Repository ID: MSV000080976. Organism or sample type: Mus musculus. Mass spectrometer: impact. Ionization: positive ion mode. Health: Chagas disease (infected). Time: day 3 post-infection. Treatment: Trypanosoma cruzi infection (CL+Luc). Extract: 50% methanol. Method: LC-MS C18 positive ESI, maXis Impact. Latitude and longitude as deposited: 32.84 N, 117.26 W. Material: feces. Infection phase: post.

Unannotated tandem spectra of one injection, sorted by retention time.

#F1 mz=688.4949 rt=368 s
mz: [59.0555, 103.0794, 117.0946, 131.0737, 132.0767, 171.1048, 175.1351, 189.1150, 233.1788, 247.1583, 251.1844, 305.1973, 335.2228, 363.2432, 373.1959, 621.4189, 622.4232, 672.4659]
intensity: [0.02, 0.15, 0.10, 1.00, 0.09, 0.02, 0.11, 0.13, 0.02, 0.07, 0.01, 0.03, 0.02, 0.02, 0.01, 0.52, 0.03, 0.01]

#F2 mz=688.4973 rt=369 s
mz: [99.0844, 103.0792, 104.0849, 117.0948, 131.0741, 132.0777, 175.1358, 189.1138, 190.1172, 233.1761, 247.1555, 305.1951, 335.2217, 362.2693, 363.2384, 621.4182, 622.4319, 686.4369]
intensity: [0.02, 0.14, 0.02, 0.09, 1.00, 0.09, 0.07, 0.12, 0.02, 0.02, 0.06, 0.03, 0.02, 0.02, 0.02, 0.44, 0.02, 0.01]

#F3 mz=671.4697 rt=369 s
mz: [85.0692, 103.0794, 117.0948, 121.1069, 131.0739, 132.0775, 175.1385, 189.1163, 275.2068, 277.2177, 335.2196, 357.2770, 360.2546, 362.2679, 369.1995, 668.4263, 669.3542, 669.4788]
intensity: [0.03, 0.15, 0.12, 0.03, 1.00, 0.08, 0.06, 0.11, 0.03, 0.03, 0.04, 0.08, 0.04, 0.04, 0.04, 0.04, 0.04, 0.03]

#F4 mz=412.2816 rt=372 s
mz: [107.0891, 121.1043, 133.1041, 135.1208, 147.1196, 149.1355, 159.1205, 161.1355, 213.1659, 215.1815, 247.1716, 261.1863, 275.2017, 337.2547, 355.2639, 356.2685, 357.2798, 358.2841]
intensity: [0.15, 0.17, 0.18, 0.26, 0.27, 0.13, 0.17, 0.23, 0.15, 0.19, 0.18, 0.17, 0.14, 0.24, 0.46, 0.21, 1.00, 0.26]

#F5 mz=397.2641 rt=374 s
mz: [81.0743, 85.0327, 109.1058, 119.0891, 133.1057, 135.1221, 144.1060, 147.1175, 149.1363, 159.1208, 161.1357, 175.1498, 201.1682, 215.1824, 247.1713, 357.2779, 358.2855, 397.2585]
intensity: [0.04, 0.17, 0.05, 0.04, 0.06, 0.08, 0.07, 0.05, 0.05, 0.04, 0.07, 0.05, 0.06, 0.05, 0.04, 0.18, 0.04, 1.00]

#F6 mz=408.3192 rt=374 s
mz: [109.1047, 135.1190, 147.1206, 149.0999, 161.1354, 189.1300, 213.1648, 215.1801, 243.2117, 285.2237, 319.2447, 337.2538, 338.2577, 355.2648, 356.2672, 357.2792, 358.2818, 373.2757]
intensity: [0.14, 0.23, 0.22, 0.20, 0.21, 0.16, 0.15, 0.13, 0.20, 0.13, 0.16, 0.67, 0.15, 1.00, 0.30, 0.51, 0.17, 0.22]

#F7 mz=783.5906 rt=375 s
mz: [195.1410, 215.1821, 221.1559, 243.2141, 247.1716, 321.2582, 337.2536, 338.2569, 339.2696, 340.2729, 355.2645, 356.2676, 357.2800, 358.2835, 359.2864, 373.2755, 374.2778, 375.2896]
intensity: [0.03, 0.03, 0.02, 0.02, 0.02, 0.02, 0.07, 0.02, 0.07, 0.02, 0.23, 0.06, 1.00, 0.25, 0.03, 0.13, 0.03, 0.03]

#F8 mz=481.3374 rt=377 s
mz: [109.1056, 149.0995, 150.1041, 184.0766, 189.1300, 191.1072, 306.2816, 307.2846, 313.2123, 314.2154, 341.2111, 397.2715, 398.2781, 432.2514, 435.2506, 437.2681, 450.2646, 479.2710]
intensity: [0.07, 0.31, 0.08, 0.09, 0.10, 0.09, 1.00, 0.33, 0.14, 0.05, 0.12, 0.37, 0.11, 0.06, 0.08, 0.16, 0.07, 0.05]

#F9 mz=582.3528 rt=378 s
mz: [128.0524, 146.0631, 147.0666, 147.1195, 174.0577, 175.0610, 192.0679, 193.0717, 213.1650, 227.1446, 227.1824, 245.1551, 247.1697, 273.1857, 337.2550, 355.2643, 356.2682, 357.2715]
intensity: [0.03, 1.00, 0.12, 0.02, 0.67, 0.07, 0.87, 0.11, 0.02, 0.02, 0.02, 0.06, 0.02, 0.02, 0.03, 0.67, 0.19, 0.03]

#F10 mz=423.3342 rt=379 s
mz: [107.0881, 109.1042, 121.1047, 123.0464, 133.1053, 137.0629, 145.1044, 147.1196, 149.0618, 149.0995, 149.1370, 150.1030, 161.1369, 175.1139, 189.1304, 201.1305, 203.1452, 389.3045]
intensity: [0.04, 0.06, 0.05, 0.13, 0.06, 0.14, 0.05, 0.04, 0.04, 1.00, 0.06, 0.12, 0.05, 0.07, 0.14, 0.06, 0.10, 0.08]

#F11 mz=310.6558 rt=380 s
mz: [107.0888, 123.0470, 145.1050, 147.1198, 159.1201, 184.0096, 186.0256, 202.0194, 204.0348, 220.0318, 222.0439, 230.0141, 238.0418, 240.0560, 248.0251, 249.0275, 266.0358, 284.0473]
intensity: [0.08, 0.22, 0.09, 0.09, 0.08, 0.09, 0.18, 0.16, 0.14, 0.28, 0.13, 0.22, 0.31, 0.21, 0.46, 0.09, 1.00, 0.11]

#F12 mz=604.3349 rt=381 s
mz: [146.0631, 174.0560, 192.0675, 214.0497, 215.0524, 248.0264, 355.2660, 356.2680, 357.2746, 410.2609, 413.2668, 414.2681, 415.2751, 421.0699, 422.0755, 429.2320, 431.2792, 447.2398]
intensity: [0.03, 0.02, 0.05, 1.00, 0.12, 0.02, 0.06, 0.03, 0.03, 0.02, 0.42, 0.12, 0.02, 0.02, 0.02, 0.02, 0.04, 0.03]

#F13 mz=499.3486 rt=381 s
mz: [133.1037, 149.1005, 189.1284, 275.2027, 333.2425, 334.2451, 355.2208, 397.2375, 407.2780, 461.2918, 461.7895, 465.2560, 479.3108, 480.3140, 481.3290, 496.3173, 497.3221, 497.8031]
intensity: [0.02, 0.02, 0.02, 0.02, 0.13, 0.03, 0.02, 0.02, 0.02, 0.13, 0.05, 0.02, 0.07, 0.02, 0.02, 0.02, 1.00, 0.13]

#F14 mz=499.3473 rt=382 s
mz: [123.1199, 149.0988, 161.1365, 187.0380, 333.2445, 334.2418, 355.2245, 355.2621, 397.2459, 407.2765, 461.2943, 461.7926, 479.3125, 480.3166, 481.3326, 496.3164, 497.3197, 497.8059]
intensity: [0.02, 0.04, 0.02, 0.02, 0.08, 0.02, 0.02, 0.02, 0.02, 0.03, 0.12, 0.07, 0.05, 0.02, 0.03, 0.03, 1.00, 0.13]

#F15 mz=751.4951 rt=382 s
mz: [131.0733, 137.0630, 679.4589, 680.4650, 681.4666]
intensity: [0.12, 0.11, 1.00, 0.28, 0.09]

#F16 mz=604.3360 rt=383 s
mz: [192.0694, 214.0501, 215.0538, 335.2232, 355.2627, 413.2172, 413.2678, 414.2718, 431.2776, 499.3040, 515.2821, 533.3083, 535.3214, 561.3448, 571.3619, 579.3571, 601.3831, 601.8282]
intensity: [0.04, 1.00, 0.14, 0.03, 0.04, 0.03, 0.40, 0.13, 0.04, 0.03, 0.03, 0.03, 0.03, 0.06, 0.03, 0.04, 0.04, 0.05]

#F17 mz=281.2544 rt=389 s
mz: [86.1008, 95.0894, 104.1108, 109.1063, 112.9941, 125.0043, 131.0047, 136.9338, 139.0336, 149.0245, 154.9460, 162.9502, 172.9551, 180.9579, 184.0752, 198.9701, 216.9796, 228.9814]
intensity: [0.19, 0.26, 0.62, 0.14, 0.30, 0.37, 0.20, 0.33, 0.16, 0.26, 0.37, 0.20, 0.19, 0.32, 1.00, 0.28, 0.27, 0.14]

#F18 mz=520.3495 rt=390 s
mz: [86.1006, 104.1111, 105.1141, 125.0034, 184.0762, 185.0793, 258.1111, 337.2740, 502.3308, 503.3325]
intensity: [0.05, 0.26, 0.02, 0.07, 1.00, 0.07, 0.03, 0.03, 0.04, 0.01]

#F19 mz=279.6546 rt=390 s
mz: [81.0741, 86.1005, 93.0751, 104.1106, 112.9951, 125.0042, 131.0050, 136.9350, 149.0265, 154.9453, 162.9520, 172.9569, 180.9601, 184.0761, 198.9691, 210.9267, 216.9783, 228.9808]
intensity: [0.14, 0.14, 0.12, 0.49, 0.24, 0.29, 0.23, 0.27, 0.19, 0.12, 0.10, 0.11, 0.15, 1.00, 0.20, 0.12, 0.13, 0.12]

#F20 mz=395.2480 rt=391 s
mz: [85.0317, 95.0908, 121.1065, 133.1021, 145.1030, 147.1202, 157.1067, 159.1189, 161.1360, 247.0873, 247.1699, 393.3586, 395.2426]
intensity: [0.16, 0.07, 0.11, 0.06, 0.11, 0.06, 0.08, 0.09, 0.08, 0.05, 0.05, 0.05, 1.00]

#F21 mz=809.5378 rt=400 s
mz: [131.0733, 351.2518, 483.3087, 737.5014, 738.5095]
intensity: [0.65, 0.70, 0.40, 1.00, 0.41]

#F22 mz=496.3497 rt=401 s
mz: [86.1008, 104.1110, 125.0028, 166.0667, 184.0758, 185.0793, 186.0781, 258.1107, 313.2749, 314.2772, 333.2435, 478.3282, 479.3261]
intensity: [0.05, 0.21, 0.06, 0.02, 1.00, 0.06, 0.01, 0.03, 0.05, 0.02, 0.01, 0.03, 0.02]

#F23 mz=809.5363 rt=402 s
mz: [131.0723, 351.2513, 407.1833, 483.3112, 737.5034, 738.5088, 739.5132]
intensity: [0.33, 0.46, 0.15, 0.35, 1.00, 0.45, 0.16]

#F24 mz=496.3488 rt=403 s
mz: [86.1009, 104.1108, 105.1144, 125.0035, 184.0761, 185.0799, 258.1108, 313.2741, 314.2798, 478.3298, 479.3350]
intensity: [0.04, 0.22, 0.01, 0.06, 1.00, 0.06, 0.02, 0.04, 0.01, 0.03, 0.01]

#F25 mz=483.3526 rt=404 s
mz: [147.1204, 149.0967, 150.1039, 189.1307, 232.1539, 308.3019, 481.3274]
intensity: [0.05, 0.06, 0.04, 0.07, 0.07, 0.16, 1.00]

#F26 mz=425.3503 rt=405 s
mz: [85.0331, 95.0896, 109.1037, 121.1046, 123.1194, 135.1204, 144.1041, 149.0991, 150.1026, 151.0787, 175.1142, 189.1299, 203.1472, 309.2582, 310.2621, 335.1909, 353.1977, 425.3445]
intensity: [0.37, 0.10, 0.09, 0.07, 0.07, 0.06, 0.07, 1.00, 0.12, 0.07, 0.08, 0.37, 0.07, 0.09, 0.07, 0.14, 0.09, 0.16]

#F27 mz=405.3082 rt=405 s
mz: [107.0897, 133.1040, 145.1038, 147.1191, 149.1355, 159.1187, 161.1360, 199.1498, 201.1667, 213.1659, 215.1817, 227.1817, 309.2597, 310.2637, 337.2536, 355.2643, 356.2687, 369.2798]
intensity: [0.12, 0.15, 0.55, 0.15, 0.24, 0.12, 0.15, 0.22, 0.16, 0.17, 0.27, 0.12, 1.00, 0.27, 0.27, 0.52, 0.17, 0.25]

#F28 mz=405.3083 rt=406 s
mz: [107.0887, 121.1040, 133.1040, 145.1042, 147.1199, 149.1355, 159.1198, 161.1351, 199.1501, 201.1662, 213.1654, 215.1824, 309.2596, 310.2623, 337.2538, 355.2648, 356.2681, 369.2802]
intensity: [0.11, 0.11, 0.13, 0.53, 0.22, 0.25, 0.14, 0.13, 0.24, 0.20, 0.22, 0.27, 1.00, 0.28, 0.29, 0.52, 0.14, 0.24]

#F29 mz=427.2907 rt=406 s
mz: [85.0333, 95.0907, 109.1041, 123.1208, 135.1193, 147.1192, 149.0992, 150.1032, 151.0794, 175.1134, 189.1304, 203.1461, 406.2641, 406.7646, 424.3433, 425.3502]
intensity: [0.12, 0.04, 0.05, 0.06, 0.07, 0.06, 1.00, 0.12, 0.05, 0.12, 0.39, 0.09, 0.07, 0.06, 0.12, 0.10]

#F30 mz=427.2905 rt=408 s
mz: [85.0331, 95.0890, 109.1052, 119.0880, 121.1033, 149.0991, 149.1365, 150.1035, 165.0940, 174.1045, 175.1150, 189.1298, 190.1334, 203.1464, 355.2195, 406.2638, 424.3441, 425.3448]
intensity: [0.06, 0.07, 0.04, 0.04, 0.05, 1.00, 0.04, 0.10, 0.05, 0.04, 0.13, 0.46, 0.06, 0.12, 0.07, 0.06, 0.09, 0.08]
